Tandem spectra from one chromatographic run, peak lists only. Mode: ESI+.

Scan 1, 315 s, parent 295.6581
strong (>30%): 184.073
medium (5-30%): 98.981 123.081 125.001 137.096 179.139 180.147 185.078 203.139 215.093 235.160 261.217 272.089
weak (<5%): 99.048 107.088 109.052 110.070 119.088 132.079 139.035 150.104 157.107 165.132 169.149 171.115 191.143 223.171 275.197

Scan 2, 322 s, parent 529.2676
strong (>30%): 211.205 285.242
medium (5-30%): 95.088 123.119 193.195 212.209 229.217 286.245
weak (<5%): 95.071 109.027 109.091 137.129 191.000 230.219 287.245 303.251

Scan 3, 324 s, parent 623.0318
strong (>30%): 477.987 540.004 558.015 623.029
medium (5-30%): 289.940 331.951 351.960 393.970 413.973 415.973 455.986 457.980 475.990 541.006
weak (<5%): 287.947 290.926 353.954 395.963 478.984 559.017

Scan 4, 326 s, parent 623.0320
strong (>30%): 477.989 540.006 558.017 623.033
medium (5-30%): 287.950 289.941 329.958 331.953 333.952 351.961 353.957 393.971 413.978 415.972 455.988 457.985 475.993 541.007
weak (<5%): 269.936 290.928 291.940 373.963 391.975 395.966 411.980 478.992 559.015

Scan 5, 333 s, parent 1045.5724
strong (>30%): 533.272 535.286
medium (5-30%): 534.274 536.291
weak (<5%): 537.290

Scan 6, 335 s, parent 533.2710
strong (>30%): 533.272
medium (5-30%): 112.993 159.120 205.016
weak (<5%): 140.063 147.076 158.995 167.077 197.126 212.887 227.064 239.157 264.121 309.094 318.186 376.311 452.004 500.315

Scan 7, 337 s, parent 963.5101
strong (>30%): 963.511
weak (<5%): 116.064 148.117 161.139 167.106 168.103 175.110 185.130 197.133 209.142 233.161 317.226 319.208 411.265 463.277 500.316 535.242 535.284 579.313 581.402 599.423 759.375 857.474 871.462 922.448 933.467 945.499 961.465

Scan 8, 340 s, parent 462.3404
strong (>30%): 104.108 462.339
medium (5-30%): 132.102
weak (<5%): 105.112 133.103 211.208 285.238

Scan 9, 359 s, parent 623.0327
strong (>30%): 477.987 540.005 558.014 623.031
medium (5-30%): 289.945 290.929 291.940 331.953 333.952 351.959 353.957 393.970 413.977 415.973 455.983 457.980 475.994 478.984 541.011
weak (<5%): 287.948 292.927 309.953 329.958 373.962 395.962

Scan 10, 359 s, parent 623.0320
strong (>30%): 477.987 540.005 623.031
medium (5-30%): 289.947 290.925 331.951 351.960 393.968 413.976 415.971 455.987 457.983 475.995 478.988 541.011 558.018
weak (<5%): 125.989 204.973 269.939 287.947 291.936 311.945 329.953 353.957 371.967 395.967 476.996 559.020

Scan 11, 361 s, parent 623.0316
strong (>30%): 477.988 540.005 623.032
medium (5-30%): 289.942 290.925 331.952 351.955 353.952 391.976 393.969 413.972 415.972 455.987 457.981 475.993 541.006 558.016
weak (<5%): 269.937 287.947 291.936 309.951 329.955 333.950 394.972 395.968 411.979 478.987 559.022

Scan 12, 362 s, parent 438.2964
strong (>30%): 266.283
medium (5-30%): 267.287 284.293 285.297
weak (<5%): 364.259 438.297

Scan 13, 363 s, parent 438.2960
strong (>30%): 266.282
medium (5-30%): 267.286 284.293 285.297
weak (<5%): 210.184 364.256 420.287

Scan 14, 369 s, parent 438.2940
strong (>30%): 266.281
medium (5-30%): 267.284 284.292 364.256
weak (<5%): 155.009 285.293 438.297

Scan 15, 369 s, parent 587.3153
strong (>30%): 587.316
medium (5-30%): 184.072
weak (<5%): 104.108 124.999 173.022 185.031 185.075 258.112 259.075 331.263 405.296 425.258 503.280 558.005

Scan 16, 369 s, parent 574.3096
strong (>30%): 184.072
medium (5-30%): 104.108 124.995 173.023 185.077 203.179 389.297
weak (<5%): 95.087 109.102 121.101 135.120 175.146 255.196 315.260 390.315

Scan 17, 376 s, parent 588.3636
strong (>30%): 184.074
medium (5-30%): 104.107 185.076 365.128 588.363
weak (<5%): 105.115 366.134 558.007

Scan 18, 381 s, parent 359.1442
strong (>30%): 359.148
medium (5-30%): 149.022 303.085
weak (<5%): 129.070 133.100 150.026 151.026 156.074 245.077 297.063 304.085

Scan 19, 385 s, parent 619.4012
strong (>30%): 477.990 540.006 558.016 619.401
medium (5-30%): 289.943 331.954 351.961 393.969 413.977 415.972 455.986 457.981 475.989 541.005
weak (<5%): 247.932 269.937 287.948 291.940 292.924 311.950 329.961 352.946 353.952 354.936 373.963 391.982 478.986 602.025

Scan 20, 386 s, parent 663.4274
strong (>30%): 663.427
medium (5-30%): 149.095 151.075 178.093 181.119 184.073 208.150 215.139 229.086 235.126 257.115 277.169 299.151 383.204 384.216 660.446
weak (<5%): 97.066 129.090 132.103 147.110 195.050 231.115 263.175 271.149 359.151 433.269 436.216 643.442

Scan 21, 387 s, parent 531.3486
strong (>30%): 531.348
medium (5-30%): 104.108 184.075 217.101 227.195 363.215
weak (<5%): 149.089 151.125 166.093 189.164 193.157 208.984 231.119 255.050 305.164 331.149 338.863 345.311 360.322 363.272 380.830 470.808 521.325 523.208

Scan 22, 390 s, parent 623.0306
strong (>30%): 477.989 540.004 558.015 623.034
medium (5-30%): 184.070 289.940 290.923 291.938 331.950 333.945 351.960 353.952 373.960 393.968 413.973 415.971 455.984 457.985 475.992 541.007
weak (<5%): 247.929 248.976 269.933 329.954 349.961 395.965 478.990 559.021

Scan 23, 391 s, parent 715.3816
strong (>30%): 256.187 382.175
medium (5-30%): 149.097 158.108 184.066 247.123 257.183 263.127 289.130 295.164 299.160 313.137 323.108 323.162 338.190 341.159 351.157 356.192 363.201 365.177 367.109 367.149 368.156 383.183 386.167 408.195 657.342 715.376

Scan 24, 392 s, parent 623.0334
strong (>30%): 477.989 540.006 558.015 623.033
medium (5-30%): 289.942 329.959 331.952 333.948 351.960 393.969 413.976 415.971 455.984 457.983 475.993 541.008
weak (<5%): 125.992 204.973 247.934 269.939 287.949 290.928 291.938 352.950 373.962 395.965 478.991 559.022

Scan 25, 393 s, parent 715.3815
strong (>30%): 289.142 299.164 365.173 382.171 408.192 715.387
medium (5-30%): 173.131 184.071 233.146 249.144 256.182 259.089 290.146 300.174 303.160 323.163 324.163 352.168 367.165 373.199 393.172 409.193 419.188 420.184 434.213 655.363 656.375 683.343

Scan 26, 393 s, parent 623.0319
strong (>30%): 477.988 540.007 558.018 623.033
medium (5-30%): 184.073 289.944 311.950 331.952 351.960 393.971 413.978 415.973 455.987 457.981 475.995 478.988 541.009
weak (<5%): 125.992 269.937 290.928 291.940 329.961 333.950 352.940 353.955 373.962 395.968 559.025

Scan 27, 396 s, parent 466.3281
strong (>30%): 294.314
medium (5-30%): 295.317 312.324
weak (<5%): 313.328 392.293 466.330

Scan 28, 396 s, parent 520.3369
strong (>30%): 195.004
medium (5-30%): 176.993 238.045 445.273
weak (<5%): 115.035 184.075 196.009 341.175 488.315

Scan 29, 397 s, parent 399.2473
strong (>30%): 399.251
medium (5-30%): 115.964 153.006 172.136 187.976 195.115 200.127 218.012 237.247 253.982 272.079 283.265 287.952 297.302 319.072 396.016

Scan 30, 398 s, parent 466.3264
strong (>30%): 294.313
medium (5-30%): 295.316 312.323 313.323
weak (<5%): 97.103

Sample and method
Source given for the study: Coral
Acquired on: Q Exactive
Material: whole coral
Study: Coral Organelles
Accession: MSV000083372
